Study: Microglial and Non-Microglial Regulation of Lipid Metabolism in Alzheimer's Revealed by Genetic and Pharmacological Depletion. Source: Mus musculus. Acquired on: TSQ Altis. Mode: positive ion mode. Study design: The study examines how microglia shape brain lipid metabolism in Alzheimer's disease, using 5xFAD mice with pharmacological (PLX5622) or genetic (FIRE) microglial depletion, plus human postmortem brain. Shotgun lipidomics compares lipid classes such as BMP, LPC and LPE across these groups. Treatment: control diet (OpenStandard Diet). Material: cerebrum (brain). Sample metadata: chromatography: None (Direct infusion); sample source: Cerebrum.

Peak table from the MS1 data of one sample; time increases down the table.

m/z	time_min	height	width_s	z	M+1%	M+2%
672.0	0.06	5.6e4	7	-	-	-
611.9	0.07	2.4e5	9	-	-	-
575.0	0.09	3.4e5	4	-	-	-
716.8	0.09	1.5e5	4	-	-	-
582.0	0.09	1.4e5	16	-	-	-
608.5	0.09	4.6e4	5	-	-	-
562.5	0.10	3.9e5	7	-	-	-
513.0	0.10	3.4e5	8	-	-	-
637.8	0.10	7.5e4	7	-	-	-
610.4	0.12	1.3e5	6	-	-	-
642.5	0.12	1.3e5	4	-	-	-
694.8	0.12	8.6e4	6	-	-	-
702.8	0.12	7.4e4	5	-	-	-
846.9	0.12	4.9e4	4	-	-	-
600.8	0.14	1.3e5	10	-	-	-
686.4	0.14	6.8e4	7	-	-	-
752.6	0.14	6.7e4	11	-	-	-
820.8	0.14	4.2e4	7	-	-	-
504.5	0.15	1.5e5	6	-	-	-
507.9	0.16	1.8e5	12	-	-	-
485.3	0.16	1.7e5	9	-	-	-
548.7	0.17	2.0e5	7	-	-	-
586.7	0.17	1.4e5	4	-	-	-
522.5	0.17	4.5e4	5	-	-	-
625.6	0.19	2.1e5	7	-	-	-
590.9	0.19	1.7e5	7	-	-	-
497.4	0.19	1.3e5	4	-	-	-
601.6	0.19	7.8e4	6	-	-	-
742.8	0.19	4.7e4	7	-	-	-
628.8	0.20	3.7e5	5	-	-	-
652.0	0.20	1.2e5	7	-	-	-
643.7	0.20	7.6e4	7	-	-	-
530.6	0.21	5.7e4	6	-	-	-
550.0	0.22	2.0e5	6	-	-	-
550.7	0.22	1.7e5	5	-	-	-
712.7	0.22	6.2e4	5	-	-	-
725.6	0.22	5.6e4	8	-	-	-
604.5	0.23	1.8e5	4	-	-	-
746.5	0.23	7.3e4	4	-	-	-
744.0	0.23	5.9e4	4	-	-	-
559.5	0.23	5.6e4	4	-	-	-
507.7	0.25	2.0e5	4	-	-	-
